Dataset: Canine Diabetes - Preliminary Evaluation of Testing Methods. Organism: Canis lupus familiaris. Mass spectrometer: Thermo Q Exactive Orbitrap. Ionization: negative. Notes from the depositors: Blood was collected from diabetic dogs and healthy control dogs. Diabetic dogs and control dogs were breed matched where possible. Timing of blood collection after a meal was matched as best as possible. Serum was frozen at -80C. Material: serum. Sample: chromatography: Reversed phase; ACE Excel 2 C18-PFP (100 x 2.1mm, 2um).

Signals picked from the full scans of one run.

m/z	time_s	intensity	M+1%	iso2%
189.004	67	6.2e4	-	-
170.871	67	6.1e4	-	-
251.973	67	6.1e4	-	-
82.954	67	5.8e4	-	-
267.994	67	5.8e4	-	-
266.945	67	5.5e4	-	-
349.119	67	5.3e4	-	-
314.017	67	5.3e4	-	-
172.062	67	5.3e4	-	-
232.915	67	4.1e4	-	-
138.031	67	3.8e4	-	-
144.978	67	3.8e4	-	-
252.046	67	3.7e4	-	-
128.960	67	3.7e4	-	-
248.900	67	3.4e4	-	-
126.881	67	3.4e4	-	-
241.944	67	3.3e4	-	-
172.868	67	3.2e4	-	-
132.038	67	3.2e4	-	-
218.946	68	3.6e5	-	-
293.049	68	2.4e5	-	-
180.973	68	2.0e5	-	-
172.941	68	1.7e5	-	-
233.028	68	1.7e5	-	-
250.986	68	1.7e5	-	-
275.038	68	1.5e5	-	-
248.960	68	1.2e5	-	-
259.986	68	8.3e4	-	-
157.872	68	8.1e4	-	-
114.056	68	8.1e4	-	-
151.007	68	7.9e4	-	-
158.847	68	7.7e4	-	-
187.035	68	4.9e4	-	-
164.957	68	4.8e4	-	-
166.833	68	3.9e4	-	-
127.999	68	3.7e4	-	-
284.918	68	3.7e4	-	-
203.983	68	3.6e4	-	-
260.968	68	3.6e4	-	-
252.907	68	3.3e4	-	-
187.022	69	3.1e5	-	-
115.040	69	2.5e5	-	-
231.012	69	2.1e5	-	-
193.017	69	1.6e5	-	-
248.993	69	1.4e5	-	-
176.994	69	1.3e5	-	-
178.884	69	1.0e5	-	-
174.077	69	6.6e4	-	-
226.978	69	6.4e4	-	-
291.034	69	5.3e4	-	-
144.923	69	4.8e4	-	-
224.963	69	4.7e4	-	-
130.051	69	4.7e4	-	-
170.833	69	4.2e4	-	-
238.964	69	3.2e4	-	-
112.999	69	2.5e5	-	-
145.062	69	1.2e5	-	-
270.908	69	5.1e4	-	-
155.010	70	2.9e5	-	-
203.067	70	1.9e5	-	-
111.020	70	1.5e5	-	-
231.049	70	8.1e4	-	-
160.918	70	4.0e4	-	-
169.062	71	3.7e5	-	-
235.039	71	3.1e5	-	-
202.978	71	9.7e4	-	-
158.046	71	7.9e4	-	-
251.077	72	3.2e5	-	-
88.966	72	2.5e5	-	-
115.021	72	2.2e5	-	-
92.007	72	1.9e5	-	-
269.025	72	1.8e5	-	-
330.996	72	1.5e5	-	-
161.009	72	1.5e5	-	-
267.072	72	1.5e5	-	-
278.981	72	1.3e5	-	-
313.004	72	1.2e5	-	-
231.967	72	1.0e5	-	-
74.024	72	9.9e4	-	-
217.012	72	9.6e4	-	-
228.049	72	8.7e4	-	-
307.035	72	4.9e5	9	-
178.994	72	2.8e5	-	-
148.980	72	2.6e5	-	-
375.022	72	1.3e5	-	-
220.976	72	1.3e5	-	-
313.052	72	9.8e4	-	-
208.983	72	8.4e4	-	-
172.977	72	4.4e4	-	-
284.954	72	3.5e4	-	-
232.975	73	3.9e5	-	-
232.939	73	2.7e5	-	-
306.998	73	2.3e5	-	-
270.944	73	1.8e5	-	-
126.998	73	1.1e5	-	-
231.031	73	5.9e4	-	-
240.983	73	4.4e4	-	-
314.970	73	3.9e4	-	-
90.992	74	5.1e5	-	-
262.972	74	4.5e5	-	-
221.078	74	4.5e5	-	-
244.991	74	4.3e5	-	-
125.001	74	4.2e5	-	-
103.004	74	3.8e5	-	-
88.040	74	3.6e5	-	-
203.014	74	3.3e5	-	-
264.965	74	3.0e5	-	-
115.004	74	2.7e5	-	-
188.949	74	2.7e5	-	-
221.012	74	2.1e5	-	-
144.030	74	1.9e5	-	-
203.104	74	1.8e5	-	-
306.962	74	1.8e5	-	-
173.093	74	1.6e5	-	-
243.060	74	1.5e5	-	-
128.035	74	1.5e5	-	-
253.094	74	1.4e5	-	-
245.028	74	1.1e5	-	-
350.952	74	1.1e5	-	-
73.029	74	4.6e4	-	-
374.986	74	3.9e4	-	-
188.093	75	5.1e5	-	-
368.120	75	4.2e5	-	-
217.083	75	4.1e5	-	-
145.014	75	3.5e5	-	-
314.101	75	1.0e5	-	-
192.034	75	2.0e5	-	-
173.009	75	9.4e4	-	-
224.999	76	1.0e5	-	-
84.009	76	9.4e4	-	-
176.056	76	9.3e4	-	-
240.911	76	6.6e4	-	-
196.957	76	5.4e4	-	-
293.049	76	4.6e4	-	-
152.002	76	4.5e4	-	-
268.989	76	3.9e4	-	-
124.040	76	3.7e4	-	-
165.023	77	2.9e5	-	-
324.093	77	2.1e5	-	-
299.086	77	9.5e4	-	-
112.004	77	5.9e4	-	-
247.057	77	5.5e4	-	-
231.978	77	5.0e4	-	-
286.970	77	4.6e4	-	-
96.009	77	4.4e4	-	-
189.999	77	4.2e4	-	-
246.971	77	3.9e4	-	-
290.948	77	3.3e4	-	-
277.068	78	5.1e5	12	-
133.051	78	4.6e5	-	-
299.049	78	1.8e5	-	-
195.811	78	1.5e5	-	-
285.039	78	7.1e4	-	-
307.021	78	6.3e4	-	-
148.025	78	6.2e4	-	-
317.030	78	5.4e4	-	-
146.028	78	4.6e4	-	-
145.062	78	4.1e4	-	-
213.889	78	3.4e4	-	-
405.010	78	3.2e4	-	-
199.805	78	9.2e4	-	-
216.939	78	3.2e4	-	-
217.119	79	2.1e5	-	-
92.025	79	5.2e4	-	-
424.920	79	4.8e4	-	-
146.046	80	2.4e5	-	-
246.042	80	7.2e4	-	-
180.050	80	6.1e4	-	-
158.847	80	4.4e4	-	-
290.032	80	3.4e4	-	-
203.983	80	3.2e4	-	-
197.808	81	1.9e5	-	-
221.030	81	1.9e5	11	-
255.822	81	8.6e4	-	-
257.819	81	8.3e4	-	-
311.025	81	5.7e4	-	-
231.955	81	3.8e4	-	-
259.816	81	3.6e4	-	-
202.018	81	3.6e4	-	-
141.031	81	3.2e4	-	-
351.057	82	2.8e5	14	-
180.034	82	6.8e4	-	-
144.923	82	5.9e4	-	-
145.025	82	5.8e4	-	-
230.976	82	3.3e4	-	-
291.083	83	3.2e5	-	-
245.078	83	2.1e5	-	-
103.015	83	1.0e5	-	-
169.018	83	1.0e5	-	-
144.030	83	9.0e4	-	-
166.924	83	6.2e4	-	-
173.020	83	5.2e4	-	-
202.969	83	4.8e4	-	-
133.051	83	4.7e5	5	-
281.054	83	2.6e5	-	-
335.073	83	1.2e5	-	-
94.925	83	6.0e4	-	-
284.918	83	4.6e4	-	-
278.001	84	1.8e5	-	-
148.955	84	1.6e5	-	-
